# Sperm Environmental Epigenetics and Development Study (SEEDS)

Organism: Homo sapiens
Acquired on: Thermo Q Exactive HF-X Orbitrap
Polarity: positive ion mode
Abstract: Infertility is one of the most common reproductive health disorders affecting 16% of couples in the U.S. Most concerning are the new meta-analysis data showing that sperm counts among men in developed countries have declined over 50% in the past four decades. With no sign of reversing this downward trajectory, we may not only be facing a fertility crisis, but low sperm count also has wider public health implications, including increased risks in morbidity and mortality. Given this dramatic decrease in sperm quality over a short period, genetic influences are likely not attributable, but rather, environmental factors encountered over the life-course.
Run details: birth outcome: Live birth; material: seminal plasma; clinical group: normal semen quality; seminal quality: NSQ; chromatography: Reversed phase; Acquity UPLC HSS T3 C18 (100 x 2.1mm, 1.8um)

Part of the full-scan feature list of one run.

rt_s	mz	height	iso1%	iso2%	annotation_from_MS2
25	84.0809	3.4e7	-	-	C5H10N+
27	102.6170	1.4e8	-	-
28	102.1152	1.6e9	1	-
28	203.2231	9.2e8	0	-
28	85.0886	6.3e8	1	-
28	93.6020	5.9e8	1	-
28	129.1387	3.4e8	7	-	C7H17N2+
28	112.1122	2.8e8	7	-	C7H14N+
28	71.0730	1.4e8	-	-
28	116.9859	1.1e8	-	-
28	204.2265	1.0e8	4	-
28	84.0809	9.2e7	4	-	C5H10N+
28	85.5903	6.4e7	-	-
29	102.6169	1.9e8	-	-
29	101.0085	8.8e7	3	25
29	123.0139	7.8e7	2	30
29	311.1419	7.8e7	11	54
29	94.1036	6.3e7	-	-
29	133.0720	4.3e7	-	-
29	315.1376	2.7e7	12	-	C14H23N2O4S+
30	105.0034	1.3e9	1	16
30	102.9703	1.3e9	1	1
30	86.9928	4.9e8	1	14
30	146.1653	3.9e8	7	-	spermidine, C7H19N3 [M+H]+
30	116.9860	2.9e8	2	1
30	130.9653	1.6e8	2	1
30	158.9631	1.1e8	-	-
30	114.9877	3.9e7	12	-
30	106.9633	3.5e7	-	-
30	133.9991	2.8e7	9	12
31	105.0034	1.4e9	1	16
31	84.9598	8.0e8	1	1
31	119.0190	6.4e8	2	15
31	120.9809	6.3e8	1	1
31	86.9928	5.0e8	1	14
31	132.9983	2.2e8	2	74
31	148.9759	1.8e8	2	-
31	106.0042	1.8e8	6	1
31	216.9506	1.7e8	2	13
31	218.9837	1.5e8	2	28
31	123.0139	1.4e8	1	16
31	144.9477	1.3e8	-	-
31	140.9525	1.2e8	2	56
31	133.0347	8.7e7	3	14
31	120.0199	8.2e7	9	-
31	240.9171	8.2e7	12	65
31	126.9369	7.8e7	-	-
31	147.0140	6.9e7	3	14
31	87.9936	6.8e7	4	-
31	256.8946	6.8e7	-	-
31	146.9444	6.7e7	14	63
31	151.0089	6.3e7	13	16
31	160.9600	6.1e7	14	68
31	258.9277	5.8e7	10	55
31	232.9282	4.9e7	-	-
31	137.0296	4.7e7	14	14
31	214.9176	4.7e7	3	-
31	234.9612	4.5e7	14	15
31	200.9731	4.2e7	24	28
31	258.8915	3.7e7	12	61
31	238.8841	3.6e7	-	-
31	232.9993	3.5e7	23	26
31	219.9844	3.5e7	-	-
31	130.0863	3.2e7	-	-
31	244.9128	3.1e7	11	11
31	162.9915	3.1e7	-	-
31	130.9327	3.0e7	-	-
31	254.0841	2.7e7	-	-
32	148.1163	4.7e7	-	-
32	213.0982	3.4e7	8	-
35	225.2050	6.2e7	-	-
36	175.1191	7.6e8	7	-
36	156.0769	1.9e8	7	-	C6H9N3O2 [M+H]+
36	203.0526	1.4e8	-	-
36	178.0588	1.2e8	-	-
36	110.0714	4.0e7	-	-	C5H8N3+
37	104.1090	1.3e8	-	-
37	106.0499	8.5e7	-	-	C3H8NO3+
37	104.1039	4.7e7	-	-
37	106.1113	4.1e7	-	-
37	261.0877	3.0e7	-	-
37	104.1106	3.0e7	-	-
38	105.1104	5.1e8	4	-
38	90.0550	9.5e7	-	-
38	104.1096	3.6e7	-	-
38	133.0608	3.3e7	-	-
39	258.1100	3.3e9	9	-
39	149.0639	1.8e8	-	-
39	102.0550	1.8e8	5	-
39	280.0919	7.4e7	-	-
40	104.1070	1.2e9	-	-
40	203.0526	2.6e8	6	-
40	235.0924	1.5e8	8	-
40	204.0978	5.1e7	-	-
40	262.1032	4.4e7	-	-
41	138.0550	1.7e8	7	-	C7H8NO2+
41	304.1613	1.6e8	11	-	C11H22N5O5+
41	97.0285	8.3e7	-	-
41	276.1552	6.7e7	-	-	C11H22N3O5+
41	98.9842	5.2e7	-	-
